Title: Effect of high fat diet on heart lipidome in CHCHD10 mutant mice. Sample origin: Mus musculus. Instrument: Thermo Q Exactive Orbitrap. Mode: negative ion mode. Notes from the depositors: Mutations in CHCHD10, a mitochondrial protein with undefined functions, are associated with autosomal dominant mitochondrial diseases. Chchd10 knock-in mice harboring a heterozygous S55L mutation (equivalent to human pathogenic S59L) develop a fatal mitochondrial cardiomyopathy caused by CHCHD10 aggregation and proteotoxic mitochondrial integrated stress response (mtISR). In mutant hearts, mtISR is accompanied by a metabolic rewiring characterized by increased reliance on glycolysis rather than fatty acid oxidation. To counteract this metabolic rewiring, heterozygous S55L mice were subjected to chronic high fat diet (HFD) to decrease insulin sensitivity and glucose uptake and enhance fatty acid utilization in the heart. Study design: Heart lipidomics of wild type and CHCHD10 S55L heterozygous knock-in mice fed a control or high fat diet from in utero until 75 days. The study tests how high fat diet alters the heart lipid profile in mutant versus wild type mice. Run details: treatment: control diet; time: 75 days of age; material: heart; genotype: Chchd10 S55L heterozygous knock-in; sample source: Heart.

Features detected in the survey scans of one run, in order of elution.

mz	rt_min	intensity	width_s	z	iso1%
825.9293	15.31	5.0e4	12	-	-
455.0132	15.31	4.8e4	12	-	-
1024.5055	15.33	2.1e5	17	-	-
206.6424	15.33	1.8e5	12	2	18
819.5335	15.33	1.8e5	19	-	-
965.5418	15.33	9.4e4	19	-	-
973.5052	15.33	7.8e4	16	-	-
827.1907	15.33	6.8e4	9	-	-
1599.0948	15.33	6.7e4	14	-	-
721.5023	15.33	6.4e4	13	-	-
972.4956	15.33	5.8e4	15	-	-
766.5375	15.35	4.2e5	10	1	58
878.5308	15.35	3.3e5	16	1	52
820.5115	15.35	2.5e5	15	-	-
979.5241	15.35	1.8e5	21	-	-
828.4813	15.35	1.7e5	10	1	43
974.4900	15.35	1.6e5	19	1	73
886.5147	15.35	1.6e5	15	1	43
941.5408	15.35	1.0e5	17	1	71
206.8930	15.35	8.9e4	13	2	20
1092.4926	15.35	7.0e4	26	-	-
1568.0680	15.35	6.8e4	16	-	-
791.5430	15.35	6.8e4	9	-	-
221.1543	15.35	6.5e4	6	-	-
958.5214	15.37	1.6e5	16	-	-
1017.4893	15.37	7.6e4	12	-	-
790.5402	15.37	5.6e4	15	-	-
206.5199	15.37	5.3e4	10	-	-
760.4921	15.39	3.6e5	13	1	45
964.5399	15.39	2.5e5	17	-	-
1598.0880	15.39	7.5e4	6	-	-
1032.5341	15.39	7.4e4	20	-	-
914.5431	15.39	7.4e4	21	-	-
766.5047	15.39	6.8e4	7	-	-
1085.4758	15.39	5.1e4	19	1	59
927.5233	15.41	2.9e5	20	1	77
1466.9712	15.41	1.6e5	169	-	-
1582.1061	15.41	9.7e4	8	1	90
768.5447	15.41	9.6e4	10	-	-
1025.5099	15.41	9.4e4	20	-	-
1041.4934	15.41	6.1e4	21	-	-
827.1761	15.41	5.1e4	10	-	-
1035.6263	15.41	4.6e4	8	-	-
812.5484	15.43	1.6e5	12	1	57
981.5251	15.43	6.5e4	13	-	-
989.4914	15.43	4.4e4	7	1	42
969.4939	15.45	7.6e4	6	-	-
971.4940	15.45	7.2e4	21	-	-
909.5505	15.47	3.0e5	13	-	-
868.5314	15.47	2.9e5	16	1	49
686.4766	15.47	2.5e5	13	1	51
1527.0636	15.47	2.3e5	9	1	88
995.5074	15.47	9.6e4	14	-	-
946.5212	15.47	9.3e4	21	-	-
926.5920	15.47	7.9e4	12	-	-
936.5224	15.47	7.6e4	13	1	57
836.5233	15.47	6.8e4	12	1	55
740.5220	15.49	5.6e4	7	-	-
930.4985	15.49	4.5e4	14	-	-
844.4193	15.49	4.4e4	9	-	-
881.4778	15.51	1.8e5	12	1	52
875.4593	15.51	6.6e4	11	1	64
898.4659	15.51	5.9e4	9	-	-
829.4711	15.51	5.6e4	15	-	-
830.4809	15.53	2.5e5	9	1	45
910.5587	15.53	1.5e5	14	-	-
1068.6686	15.53	9.5e4	12	1	78
803.4613	15.53	9.0e4	12	1	40
927.5943	15.53	7.2e4	6	-	-
949.4652	15.53	6.4e4	7	-	-
943.5034	15.53	4.8e4	7	-	-
943.4474	15.53	4.6e4	11	-	-
718.4820	15.55	3.4e5	13	1	42
953.5402	15.55	3.1e5	12	1	51
944.5102	15.55	8.6e4	18	1	57
831.5478	15.55	7.6e4	9	-	-
843.4779	15.55	5.7e4	11	-	-
786.4704	15.55	5.0e4	8	-	-
1263.7179	15.57	9.5e4	12	-	-
970.5287	15.57	8.4e4	11	1	53
1007.5098	15.59	9.3e4	9	-	-
838.5610	15.59	9.0e4	16	1	55
1021.5260	15.59	8.2e4	11	-	-
883.4920	15.59	5.8e4	8	-	-
780.5515	15.59	5.4e4	12	-	-
792.5189	15.61	2.8e5	16	1	48
839.5059	15.61	2.4e5	11	1	45
856.4982	15.61	1.1e5	12	-	-
1165.6900	15.61	9.3e4	14	1	70
832.5491	15.61	6.3e4	14	-	-
848.5383	15.61	4.7e4	14	1	51
939.5273	15.62	2.5e5	11	1	54
1264.7168	15.62	7.2e4	16	1	61
1247.7221	15.64	1.7e5	12	1	64
907.4933	15.64	6.7e4	13	-	-
1315.7094	15.64	4.6e4	11	-	-
812.5233	15.66	3.0e5	12	1	61
939.9935	15.66	8.7e4	19	-	-
602.4822	15.66	8.1e4	11	1	49
379.1556	15.66	4.4e4	5	-	-
880.5103	15.66	4.2e4	8	-	-
780.4796	15.68	2.9e5	12	1	43
873.4997	15.68	6.7e4	15	-	-
848.4673	15.68	6.7e4	7	1	61
860.5803	15.68	5.9e4	15	1	85
929.4912	15.68	4.4e4	12	-	-
808.5138	15.70	5.1e5	16	1	51
776.5258	15.70	3.5e5	8	-	-
843.5112	15.70	3.2e5	14	1	44
838.5216	15.70	2.9e5	14	-	-
931.4949	15.70	1.3e5	13	2	99
811.4994	15.70	1.3e5	12	-	-
797.4714	15.70	1.1e5	12	1	38
911.4976	15.70	8.4e4	12	1	53
820.4673	15.70	6.5e4	12	-	-
846.4697	15.70	5.9e4	12	-	-
960.4544	15.70	4.9e4	9	1	75
362.8750	15.70	4.7e4	26	-	-
855.4665	15.70	4.5e4	13	-	-
865.4584	15.70	4.4e4	14	-	-
897.5504	15.72	4.4e5	13	1	55
847.4857	15.72	2.0e5	12	1	43
860.4988	15.72	1.3e5	15	1	43
791.4957	15.72	1.0e5	12	-	-
248.9216	15.72	7.6e4	26	-	-
1535.1053	15.72	7.6e4	12	1	89
265.1475	15.72	6.5e4	18	-	-
966.4640	15.72	6.3e4	12	1	59
825.5049	15.72	6.1e4	13	-	-
950.5848	15.72	6.0e4	12	1	69
910.4380	15.72	4.7e4	13	1	74
821.5285	15.74	2.7e5	15	1	47
892.4667	15.74	8.7e4	15	-	-
715.5020	15.74	7.2e4	9	-	-
1517.0559	15.74	7.0e4	8	1	110
326.1874	15.74	6.7e4	27	-	-
633.8850	15.74	5.3e4	14	-	-
689.0052	15.74	4.7e4	8	-	-
922.4725	15.74	4.4e4	12	-	-
858.5113	15.76	4.2e5	12	-	-
902.5919	15.76	3.3e5	13	1	59
837.4937	15.76	1.7e5	13	-	-
898.4842	15.76	1.5e5	14	1	61
777.5286	15.76	1.3e5	13	-	-
1528.0835	15.76	1.2e5	9	1	114
1508.0896	15.76	9.6e4	11	1	107
905.4802	15.76	9.3e4	13	1	52
915.4691	15.76	7.8e4	13	-	-
312.1718	15.76	7.5e4	28	-	-
894.4711	15.76	7.2e4	13	1	86
851.5177	15.76	7.0e4	13	1	43
1537.0387	15.76	5.7e4	7	1	68
632.8860	15.76	5.0e4	16	-	-
876.4869	15.76	4.3e4	6	-	-
874.4885	15.76	4.2e4	5	-	-
873.4580	15.78	7.3e4	11	-	-
773.5928	15.78	6.9e4	8	-	-
971.4811	15.78	5.9e4	13	1	71
688.4572	15.78	5.5e4	11	-	-
740.5216	15.78	5.4e4	8	-	-
928.4865	15.78	4.3e4	7	-	-
977.4956	15.80	7.0e4	8	-	-
914.4608	15.80	6.5e4	14	-	-
379.2682	15.80	5.9e4	16	-	-
833.4846	15.80	5.8e4	12	-	-
1555.0919	15.80	5.2e4	11	1	102
903.4916	15.82	1.2e5	9	1	48
926.4978	15.82	8.8e4	11	-	-
1548.0769	15.82	8.0e4	8	1	87
803.5548	15.82	6.9e4	12	-	-
916.4669	15.82	6.0e4	15	-	-
768.5405	15.82	5.1e4	6	-	-
970.5766	15.82	5.0e4	19	-	-
994.4861	15.82	4.5e4	9	-	-
788.5212	15.84	4.9e5	10	1	50
909.5094	15.84	2.3e5	12	-	-
1289.7334	15.84	1.0e5	9	1	61
890.5532	15.84	8.9e4	11	1	55
778.5703	15.84	8.1e4	9	1	45
795.5589	15.84	7.4e4	7	1	45
872.4516	15.84	7.2e4	11	-	-
810.5661	15.84	5.8e4	9	-	-
602.8918	15.84	5.2e4	28	-	-
635.8826	15.84	5.1e4	15	-	-
1583.1067	15.84	4.5e4	8	-	-
1544.0679	15.84	4.2e4	14	-	-
924.5013	15.84	4.2e4	8	-	-
961.5503	15.86	9.7e4	8	-	-
1012.5499	15.86	9.3e4	10	1	63
1006.5340	15.86	5.7e4	10	-	-
766.5031	15.86	4.9e4	9	-	-
820.5493	15.86	4.3e4	8	-	-
788.5467	15.88	4.6e5	13	1	50
870.5619	15.88	2.2e5	15	-	-
804.4805	15.88	1.3e5	7	1	47
1273.7391	15.88	1.0e5	9	1	63
821.4710	15.88	5.3e4	16	-	-
662.4419	15.88	4.5e4	8	-	-
1029.5384	15.88	4.3e4	8	-	-
1585.1170	15.88	4.2e4	14	-	-
608.2460	15.90	5.2e4	8	-	-
960.5365	15.90	4.5e4	15	-	-
787.5411	15.90	4.2e4	7	-	-
766.5390	15.92	8.3e4	27	-	-
916.5709	15.92	7.8e4	13	-	-
1071.5076	15.92	5.4e4	12	1	56
951.5166	15.92	4.8e4	12	-	-
231.0868	15.92	4.5e4	9	-	-
1559.1026	15.94	1.2e5	9	1	65
1054.5234	15.94	1.1e5	7	-	-
1579.0939	15.94	9.6e4	10	1	95
976.5062	15.94	6.9e4	9	-	-
904.5398	15.94	6.8e4	7	-	-
952.5282	15.94	6.1e4	10	-	-
997.5050	15.94	4.9e4	16	-	-
1467.9725	15.94	4.5e4	13	-	-
935.5361	15.96	4.2e5	19	1	52
981.5229	15.96	1.9e5	13	1	52
1048.5051	15.96	1.2e5	13	1	81
1003.5211	15.96	1.1e5	17	1	64
792.5525	15.96	1.0e5	6	-	-
999.4939	15.96	9.8e4	13	-	-
297.2432	15.96	4.7e4	9	-	-
934.5225	15.97	3.2e5	15	-	-
212.6427	15.97	1.8e5	13	-	-
834.5671	15.97	1.2e5	10	1	47
796.5139	15.97	1.1e5	15	-	-
1056.5399	15.97	7.6e4	14	-	-
721.5020	15.97	7.6e4	10	-	-
995.4954	15.97	6.5e4	7	-	-
917.5746	15.97	5.8e4	8	-	-
212.7680	15.97	5.5e4	10	-	-
843.5331	15.99	1.8e5	10	-	-
991.6397	15.99	8.7e4	13	1	61
1568.0679	15.99	8.3e4	7	1	74
980.5171	16.01	3.3e5	15	-	-
902.5303	16.01	2.3e5	15	1	66
720.4972	16.01	7.5e4	12	-	-
851.2165	16.01	7.1e4	14	-	-
807.5302	16.01	6.8e4	13	-	-
1065.9947	16.01	5.8e4	44	-	-
1041.4881	16.01	5.3e4	14	-	-
908.5188	16.03	2.0e5	16	-	-
733.5040	16.03	1.4e5	12	-	-
850.6697	16.03	1.2e5	12	-	-
1501.0467	16.03	9.6e4	6	-	-
964.5406	16.03	9.3e4	20	1	67
839.4649	16.03	7.8e4	8	-	-
1037.4947	16.03	7.8e4	14	1	83
212.8936	16.03	7.0e4	13	-	-
1109.4768	16.03	5.9e4	8	-	-
814.5609	16.05	4.7e5	15	-	-
790.5375	16.05	4.4e5	12	1	67
825.5245	16.05	2.7e5	13	-	-
879.5854	16.05	2.5e5	14	-	-
1433.0614	16.05	2.0e5	9	1	87
998.4899	16.05	1.5e5	10	-	-
1482.0976	16.05	1.4e5	9	1	70
1055.5341	16.05	1.3e5	12	-	-
760.4923	16.05	1.2e5	12	1	58
1002.5058	16.05	1.1e5	13	-	-
734.5065	16.05	1.0e5	9	-	-
798.5053	16.05	9.2e4	9	-	-
1504.0703	16.05	7.7e4	6	1	84
1000.4918	16.05	7.2e4	16	1	36
1573.1223	16.05	7.0e4	9	-	-
645.4503	16.05	5.9e4	6	-	-
876.5274	16.07	9.7e4	13	1	52
824.5163	16.07	8.9e4	7	-	-
870.5039	16.09	1.1e5	13	-	-
893.5667	16.11	2.8e5	17	-	-
895.5508	16.11	1.7e5	13	-	-
873.5498	16.11	1.7e5	10	1	58
1572.1142	16.11	9.8e4	9	-	-
826.5280	16.11	8.1e4	6	-	-
927.5223	16.13	2.3e5	13	1	47
812.5233	16.13	1.9e5	21	1	46
1480.0582	16.13	1.2e5	9	1	73
236.1050	16.13	8.4e4	79	-	-
1502.0397	16.13	8.1e4	14	1	82
797.5341	16.13	7.8e4	31	-	-
1223.7534	16.13	6.3e4	10	-	-
689.0057	16.13	5.6e4	15	-	-
1006.5334	16.13	5.5e4	8	-	-
881.4741	16.13	5.2e4	9	-	-
341.0040	16.13	4.8e4	14	-	-
306.0763	16.13	4.7e4	5	-	-
962.5462	16.13	4.5e4	14	-	-
944.5630	16.15	5.2e5	16	1	63
799.5498	16.15	4.6e5	14	-	-
1544.0677	16.15	1.8e5	12	1	106
866.5466	16.15	1.6e5	29	-	-
1012.5501	16.15	1.0e5	13	1	56
1570.0858	16.15	7.6e4	8	1	126
951.2338	16.15	6.9e4	6	1	77
817.5339	16.15	6.0e4	6	-	-
804.5189	16.15	5.3e4	15	-	-
925.4404	16.15	5.0e4	6	-	-
858.4662	16.15	4.6e4	12	-	-
694.9937	16.17	1.9e5	137	-	-
994.5274	16.17	1.3e5	13	1	61
822.4702	16.17	9.6e4	10	-	-
960.5368	16.17	7.4e4	9	-	-
977.5383	16.19	4.7e5	10	1	59
823.4865	16.19	2.7e5	12	1	40
874.4830	16.19	2.4e5	12	1	47
801.5055	16.19	1.5e5	10	1	49
868.4629	16.19	1.3e5	9	1	49
796.4671	16.19	1.2e5	12	1	70
944.5117	16.19	9.2e4	15	-	-
1045.5263	16.19	9.1e4	12	1	76
695.4634	16.19	9.0e4	17	-	-
1577.0777	16.19	6.9e4	10	-	-
798.5377	16.19	6.1e4	6	-	-
967.5067	16.19	5.9e4	15	-	-
1062.5098	16.19	5.8e4	6	1	62
265.1474	16.19	4.9e4	12	-	-
635.8816	16.19	4.4e4	12	1	44
362.8747	16.19	4.4e4	17	-	-
888.5600	16.21	2.0e5	14	1	19
1510.0247	16.21	7.3e4	6	1	82
836.4824	16.21	7.1e4	10	1	55
633.8848	16.21	7.0e4	10	-	-
1478.0227	16.21	6.5e4	10	1	105
891.4729	16.21	5.3e4	12	-	-
1015.5062	16.21	5.0e4	6	-	-
922.5725	16.21	4.7e4	13	-	-
694.4819	16.23	1.5e5	13	1	33
724.4931	16.23	7.0e4	8	1	45
824.5470	16.23	5.0e4	14	-	-
953.5377	16.25	3.4e5	12	1	52
845.5545	16.25	9.0e4	10	-	-
1021.5245	16.25	8.2e4	10	1	79
833.5111	16.25	7.1e4	8	-	-
1039.5079	16.25	7.0e4	14	-	-
900.4710	16.25	6.0e4	7	1	73
822.5670	16.25	5.8e4	9	-	-
942.4705	16.25	5.7e4	12	-	-
968.4585	16.25	5.1e4	6	-	-
854.4777	16.25	4.9e4	7	-	-
958.4471	16.25	4.3e4	8	-	-
838.5007	16.27	4.9e5	10	1	52
855.4917	16.27	1.6e5	9	-	-
906.4878	16.27	1.3e5	10	1	59
970.5252	16.27	1.1e5	13	1	56
844.5515	16.27	5.9e4	13	-	-
828.4738	16.27	5.5e4	7	1	80
839.5435	16.28	1.2e5	10	-	-
780.4796	16.28	1.1e5	9	1	63
473.2822	16.28	7.9e4	8	-	-
968.5143	16.28	7.3e4	10	1	71
1273.7393	16.28	6.0e4	7	1	49
696.4687	16.28	4.7e4	8	-	-
564.4969	16.28	4.4e4	9	-	-
818.5165	16.30	2.4e5	9	1	56
767.5188	16.30	1.6e5	13	-	-
836.5813	16.30	1.3e5	9	1	52
886.5067	16.30	7.5e4	6	-	-
649.9527	16.30	4.9e4	15	-	-
1266.9842	16.32	1.2e5	198	-	-
1473.0814	16.32	1.1e5	8	1	67
1521.0858	16.32	5.7e4	5	1	57
547.5069	16.32	5.7e4	8	-	-
542.4534	16.32	5.5e4	7	-	-
832.5439	16.34	4.6e5	9	1	41
900.5293	16.34	1.8e5	7	1	56
951.5279	16.34	1.6e5	10	1	50
873.5113	16.34	6.4e4	6	-	-
849.5345	16.34	6.2e4	12	-	-
822.5167	16.34	5.3e4	7	-	-
242.1755	16.34	5.0e4	15	-	-
1509.0719	16.34	4.5e4	6	-	-
630.5172	16.34	4.4e4	8	-	-
1013.4983	16.34	4.2e4	10	1	90
805.5247	16.36	2.2e5	9	1	49
906.6159	16.36	2.1e5	12	1	48
675.5205	16.36	2.1e5	12	1	57
945.5111	16.36	1.3e5	12	1	51
1441.0760	16.36	1.3e5	12	1	76
650.9494	16.36	1.1e5	14	1	35
1453.0923	16.36	9.2e4	7	1	103
1553.1244	16.36	7.9e4	9	1	96
960.4784	16.36	5.6e4	7	1	91
690.5051	16.36	5.5e4	12	-	-
877.5249	16.38	3.0e5	10	1	60
902.5915	16.38	2.8e5	16	1	66
892.4878	16.38	2.4e5	10	1	55
1518.1199	16.38	2.3e5	7	1	86
1467.1252	16.38	1.6e5	6	1	80
899.5166	16.38	1.5e5	8	-	-
720.4971	16.38	1.3e5	12	-	-
1535.1053	16.38	1.0e5	6	-	-
888.6448	16.38	7.8e4	9	-	-
525.4629	16.38	6.4e4	13	-	-
1587.1078	16.38	6.0e4	7	1	131
309.1700	16.38	5.6e4	6	-	-
906.5380	16.38	5.5e4	6	-	-
1541.0666	16.38	5.3e4	9	-	-
810.5283	16.40	5.1e5	13	1	47
831.5282	16.40	2.5e5	9	-	-
